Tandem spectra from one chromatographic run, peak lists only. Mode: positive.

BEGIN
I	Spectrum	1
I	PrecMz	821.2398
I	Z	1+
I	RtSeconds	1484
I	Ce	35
  peak_mz         I
-------------------
 237.1449       898
 480.8923       393
 514.3708       184
 672.6071       648
 777.4728       999
 802.3414       431
 803.5355       750
END

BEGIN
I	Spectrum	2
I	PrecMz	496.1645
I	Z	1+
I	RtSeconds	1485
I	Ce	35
  peak_mz         I
-------------------
 162.8130       195
 207.0837       178
 249.0567       154
 267.0517       999
 302.9693       686
 320.3137       338
 321.0948       981
 339.1154       498
 356.1913       509
 382.9027       154
END

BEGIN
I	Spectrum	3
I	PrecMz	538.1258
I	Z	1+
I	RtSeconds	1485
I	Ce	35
  peak_mz         I
-------------------
 307.1953        71
 308.2023        90
 334.0326       343
 335.0522       597
 336.1633       999
 409.2183       227
 410.1430       573
 411.1932       718
 521.2350       103
 522.2910       121
END

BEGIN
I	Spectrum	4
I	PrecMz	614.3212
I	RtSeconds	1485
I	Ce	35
  peak_mz         I
-------------------
 340.0153       199
 356.3452       176
 414.0627       258
 434.2955       150
 485.1596       231
 500.2968       280
 541.3392       224
 550.3184       299
 568.2034       570
 596.4277       999
END

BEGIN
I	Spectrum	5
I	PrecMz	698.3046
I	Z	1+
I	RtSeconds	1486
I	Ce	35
  peak_mz         I
-------------------
 235.1341       999
 435.4520       554
 477.4297       642
 603.3040       483
 612.8430       544
 619.3893       475
 649.7417       460
 655.4740       448
 667.5936       593
 680.3774       600
END

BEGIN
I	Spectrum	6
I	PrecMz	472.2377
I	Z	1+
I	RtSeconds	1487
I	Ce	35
  peak_mz         I
-------------------
 174.0716        95
 245.0045        42
 258.7918       263
 264.0975       999
 295.0895       141
 340.0518       100
 358.4408        67
 414.3934        49
 426.3349       118
 454.2897       133
END

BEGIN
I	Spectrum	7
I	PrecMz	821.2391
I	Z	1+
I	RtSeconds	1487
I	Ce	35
  peak_mz         I
-------------------
 328.1150       455
 364.8099       855
 497.4709       432
 629.4624       939
 677.9557       785
 754.0248       999
 773.7844       610
 781.4783       523
END

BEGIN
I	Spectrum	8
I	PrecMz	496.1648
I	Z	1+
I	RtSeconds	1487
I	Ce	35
  peak_mz         I
-------------------
 163.0087       307
 207.0095       176
 267.1208       799
 302.9331       576
 320.3545       535
 321.0689       999
 339.1466       394
 356.1918       470
 478.2495       161
 479.1784       185
END

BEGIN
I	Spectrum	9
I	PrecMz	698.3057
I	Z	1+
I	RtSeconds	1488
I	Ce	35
  peak_mz         I
-------------------
 407.4009       458
 434.3743       460
 435.1583       360
 477.4644       338
 507.1958       621
 537.2490       490
 566.3099       999
 567.4468       817
 608.1639       504
 653.2520       459
END

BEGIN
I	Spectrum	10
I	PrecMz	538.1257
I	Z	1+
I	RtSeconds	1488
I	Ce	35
  peak_mz         I
-------------------
 307.1426        71
 308.0980       107
 334.0671       545
 335.0886       710
 336.1360       999
 409.1935       360
 410.1517       710
 411.1052       841
 521.2260       157
 522.2817       181
END

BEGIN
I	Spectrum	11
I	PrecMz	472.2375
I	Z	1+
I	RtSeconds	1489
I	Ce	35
  peak_mz         I
-------------------
 208.8882        83
 245.1706       148
 264.1247       999
 294.9453       559
 339.9557       164
 424.0641        66
 427.2693        71
 453.7667        66
 454.4254       108
 456.5233        68
END

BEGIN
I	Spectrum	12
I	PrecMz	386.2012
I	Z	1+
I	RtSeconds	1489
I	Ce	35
  peak_mz         I
-------------------
 224.0376       207
 239.1179       198
 257.1917       185
 258.8675       175
 294.7603       262
 296.1240       405
 345.3386       215
 350.2598       227
 368.0903       999
 369.2140       220
END

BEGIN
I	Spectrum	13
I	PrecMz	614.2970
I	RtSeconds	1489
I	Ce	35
  peak_mz         I
-------------------
 272.3401       312
 364.1512       283
 485.0644       999
 521.8412       205
 546.1753       342
 549.3096       770
 564.2487       368
 568.2155       378
 569.9492       753
 595.5529       734
END

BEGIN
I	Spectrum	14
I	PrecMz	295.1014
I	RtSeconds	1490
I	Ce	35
  peak_mz         I
-------------------
  96.8875       445
 115.0085       781
 132.9883       673
 144.9964       439
 240.8492       523
 249.0743       569
 254.1811       234
 259.0460       892
 276.3218       411
 277.1301       999
END

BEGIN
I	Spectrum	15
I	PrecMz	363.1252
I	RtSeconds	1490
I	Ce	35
  peak_mz         I
-------------------
 229.1729       348
 231.2298       657
 275.2569       443
 281.2183       333
 316.2224       733
 317.2358       384
 320.3360       999
 333.2235       243
 344.2388       368
 345.3571       755
END

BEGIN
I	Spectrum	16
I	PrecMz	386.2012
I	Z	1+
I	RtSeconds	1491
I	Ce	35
  peak_mz         I
-------------------
 206.0368       171
 254.1504       253
 258.8553       247
 294.9135       477
 295.9802       160
 303.1759       148
 339.7863       215
 350.1663       206
 368.2861       999
 377.3878       325
END

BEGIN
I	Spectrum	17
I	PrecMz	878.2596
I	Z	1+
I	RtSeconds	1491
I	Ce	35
  peak_mz         I
-------------------
 536.3021       153
 537.1497       999
 564.5122       276
 691.2260       166
 713.0446       410
 745.8704       573
 860.7005       351
END

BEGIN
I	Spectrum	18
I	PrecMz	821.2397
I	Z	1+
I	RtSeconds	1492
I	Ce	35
  peak_mz         I
-------------------
 483.0696       294
 573.2336       515
 597.0480       656
 602.5669       395
 642.5479       999
 672.2961       368
 736.9214       564
 761.2899       427
 763.5146       972
 805.7151       999
END

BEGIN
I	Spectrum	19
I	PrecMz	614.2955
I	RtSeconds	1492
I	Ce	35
  peak_mz         I
-------------------
 418.0754       607
 484.2940       999
 485.5862       666
 492.3696       740
 498.5709       362
 552.4261       396
 565.8761       367
 568.0483       600
 574.0425       835
 596.4498       560
END

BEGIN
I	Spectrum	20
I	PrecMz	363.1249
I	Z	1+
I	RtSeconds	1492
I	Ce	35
  peak_mz         I
-------------------
 231.1631       999
 272.9908       506
 275.1721       481
 316.2368       942
 317.0936       512
 320.2574       517
 333.1638       397
 344.1364       568
 345.1210       387
 354.0733       462
END

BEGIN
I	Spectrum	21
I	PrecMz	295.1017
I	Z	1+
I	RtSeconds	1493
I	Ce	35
  peak_mz         I
-------------------
  96.9534       353
 114.9827       724
 132.9081       363
 145.0466       317
 175.0668       178
 241.0823       332
 249.0948       158
 258.9162       999
 276.2145       144
 277.0846       793
END

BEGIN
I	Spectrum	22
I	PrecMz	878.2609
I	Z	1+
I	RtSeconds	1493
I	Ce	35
  peak_mz         I
-------------------
 336.8671       383
 391.1843       999
 467.1974       125
 469.5004       192
 538.3178       549
 646.9251       204
 697.9318       527
 832.2393       349
 854.8635       546
 859.2120       158
END

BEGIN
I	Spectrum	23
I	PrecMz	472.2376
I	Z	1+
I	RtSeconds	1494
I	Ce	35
  peak_mz         I
-------------------
 174.0010       324
 245.1886       224
 258.8071       213
 264.0907       999
 265.1926       518
 295.0162       719
 295.8917       216
 302.7097       212
 368.7569       887
 427.2237       204
END

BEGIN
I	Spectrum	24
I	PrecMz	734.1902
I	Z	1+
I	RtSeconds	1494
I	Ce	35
  peak_mz         I
-------------------
 231.0531        68
 358.2089        44
 364.1187       721
 393.9992       974
 436.1325        58
 496.1743       230
 526.1429       999
 534.0568       137
 601.3231       146
 602.0204       147
END

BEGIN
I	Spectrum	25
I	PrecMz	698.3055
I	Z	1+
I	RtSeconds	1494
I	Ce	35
  peak_mz         I
-------------------
 360.1686       354
 530.1891       999
 568.3679        57
 682.2130        43
END

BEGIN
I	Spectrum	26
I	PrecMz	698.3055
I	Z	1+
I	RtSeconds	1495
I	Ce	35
  peak_mz         I
-------------------
 360.2092       408
 530.1353       999
END

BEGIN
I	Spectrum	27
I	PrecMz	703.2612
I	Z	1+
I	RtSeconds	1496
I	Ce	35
  peak_mz         I
-------------------
 253.1655        64
 319.0788       184
 346.9751        46
 365.0835       999
 440.9106        95
 497.2089       779
 572.6680       100
 573.3010        61
 659.2965        50
END

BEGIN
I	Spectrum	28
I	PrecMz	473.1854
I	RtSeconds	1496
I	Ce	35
  peak_mz         I
-------------------
 240.7441        47
 264.0946       999
 265.0697       136
 294.8945       240
 324.9954        42
 367.9355       127
 368.6520       132
 426.1071        44
 455.3762        80
END

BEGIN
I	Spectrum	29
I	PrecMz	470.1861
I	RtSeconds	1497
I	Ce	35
  peak_mz         I
-------------------
 259.2065       329
 262.1149       431
 293.7834       274
 295.0033       575
 308.1650       314
 337.9060       999
 340.3886       282
 423.3968       270
 452.1536       475
 461.0542       208
END

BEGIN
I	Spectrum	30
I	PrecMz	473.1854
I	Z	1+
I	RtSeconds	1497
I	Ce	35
  peak_mz         I
-------------------
 208.8752        86
 258.7718       330
 264.1107       999
 265.0889       258
 294.2896       126
 295.0339       336
 302.8885       102
 339.8658       232
 368.4160       207
 454.1513       147
END

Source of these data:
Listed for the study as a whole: Petroselinum crispum, blank sample
MS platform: LTQ-FT (Thermo Fisher Scientific)
Run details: organism: Petroselinum crispum; tissue: root; treatment: cultivation shelf grown
Data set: LC-MS analysis of parsley
Accession: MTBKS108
